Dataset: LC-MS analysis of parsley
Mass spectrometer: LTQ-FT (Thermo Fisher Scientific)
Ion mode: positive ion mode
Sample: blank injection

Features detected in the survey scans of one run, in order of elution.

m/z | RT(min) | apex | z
581.6072 | 21.17 | 7.4e3 | -
287.2214 | 21.20 | 7.0e3 | -
249.2058 | 21.24 | 7.0e3 | -
613.9212 | 21.24 | 6.0e3 | -
1105.0311 | 21.24 | 4.8e3 | -
690.6591 | 21.24 | 4.8e3 | -
442.0277 | 21.24 | 4.4e3 | -
650.0340 | 21.28 | 7.5e3 | -
736.7015 | 21.28 | 5.6e3 | -
172.1693 | 21.28 | 5.3e3 | -
1381.2702 | 21.28 | 5.3e3 | -
649.9909 | 21.43 | 6.8e3 | -
581.5775 | 21.43 | 6.6e3 | -
613.8815 | 21.43 | 4.9e3 | -
581.5890 | 21.46 | 8.9e3 | -
526.2005 | 21.46 | 8.7e3 | -
736.6728 | 21.46 | 5.7e3 | -
552.5103 | 21.46 | 5.2e3 | -
1381.2248 | 21.46 | 5.0e3 | -
690.6194 | 21.50 | 4.2e3 | -
442.0108 | 21.58 | 4.1e3 | -
172.1692 | 21.61 | 5.7e3 | -
581.5696 | 21.65 | 7.7e3 | -
526.1839 | 21.65 | 7.4e3 | -
736.6555 | 21.65 | 5.0e3 | -
480.4342 | 21.65 | 4.8e3 | -
552.4967 | 21.65 | 4.3e3 | -
526.1926 | 21.69 | 5.1e3 | -
690.6340 | 21.76 | 5.3e3 | -
613.8984 | 21.80 | 6.0e3 | -
480.4449 | 21.80 | 5.7e3 | -
392.2872 | 21.80 | 4.5e3 | -
581.5964 | 21.84 | 8.0e3 | -
232.9799 | 21.84 | 4.7e3 | -
650.0195 | 21.87 | 7.0e3 | -
172.1692 | 21.87 | 6.4e3 | -
1381.2393 | 21.87 | 5.4e3 | -
690.6439 | 21.87 | 4.4e3 | -
274.0065 | 21.91 | 5.1e3 | -
581.6070 | 21.98 | 7.7e3 | -
650.0300 | 21.98 | 5.8e3 | -
736.6989 | 21.98 | 4.3e3 | -
526.2302 | 22.06 | 5.5e3 | -
736.7148 | 22.06 | 4.5e3 | -
581.6206 | 22.09 | 7.6e3 | -
650.0441 | 22.09 | 6.7e3 | -
613.9325 | 22.09 | 5.8e3 | -
480.4719 | 22.09 | 5.5e3 | -
690.6729 | 22.09 | 4.4e3 | -
325.2100 | 22.13 | 4.1e3 | -
172.1695 | 22.17 | 4.4e3 | -
249.2058 | 22.21 | 6.6e3 | -
480.4236 | 22.24 | 4.4e3 | -
172.1692 | 22.28 | 5.8e3 | -
287.2213 | 22.32 | 5.9e3 | -
690.6458 | 22.36 | 4.6e3 | -
1105.0145 | 22.36 | 4.3e3 | -
650.0206 | 22.39 | 6.8e3 | -
266.2323 | 22.39 | 6.5e3 | -
1381.2492 | 22.39 | 5.3e3 | -
232.9800 | 22.39 | 4.4e3 | -
526.2038 | 22.43 | 6.8e3 | -
650.0125 | 22.47 | 7.6e3 | -
581.5836 | 22.47 | 7.3e3 | -
613.8935 | 22.47 | 5.1e3 | -
480.4432 | 22.47 | 4.5e3 | -
249.2058 | 22.54 | 6.1e3 | -
613.9097 | 22.54 | 4.9e3 | -
581.5951 | 22.58 | 7.4e3 | -
736.6778 | 22.58 | 5.6e3 | -
613.9025 | 22.58 | 5.2e3 | -
480.4496 | 22.58 | 4.8e3 | -
1104.9923 | 22.58 | 4.6e3 | -
690.6363 | 22.58 | 4.5e3 | -
172.1690 | 22.69 | 7.2e3 | -
266.2323 | 22.69 | 5.7e3 | 1
392.2872 | 22.69 | 4.8e3 | -
581.5797 | 22.73 | 8.0e3 | -
526.1933 | 22.73 | 7.4e3 | -
649.9985 | 22.73 | 7.2e3 | -
690.6225 | 22.73 | 5.4e3 | -
552.5033 | 22.73 | 4.3e3 | -
249.2058 | 22.80 | 6.8e3 | -
1105.0006 | 22.80 | 4.4e3 | -
650.0312 | 22.91 | 6.9e3 | -
287.2214 | 22.95 | 5.8e3 | -
232.9799 | 22.95 | 4.4e3 | -
279.1587 | 22.95 | 4.2e3 | -
249.2051 | 22.99 | 5.3e3 | -
650.0029 | 23.02 | 7.0e3 | -
480.4398 | 23.02 | 5.2e3 | -
552.5023 | 23.02 | 4.7e3 | -
1381.2223 | 23.06 | 4.9e3 | -
581.5937 | 23.13 | 7.6e3 | -
1381.2677 | 23.21 | 4.8e3 | -
581.6108 | 23.24 | 8.1e3 | -
650.0354 | 23.24 | 8.0e3 | -
526.2216 | 23.24 | 7.6e3 | -
613.9226 | 23.24 | 5.7e3 | -
480.4647 | 23.24 | 5.4e3 | -
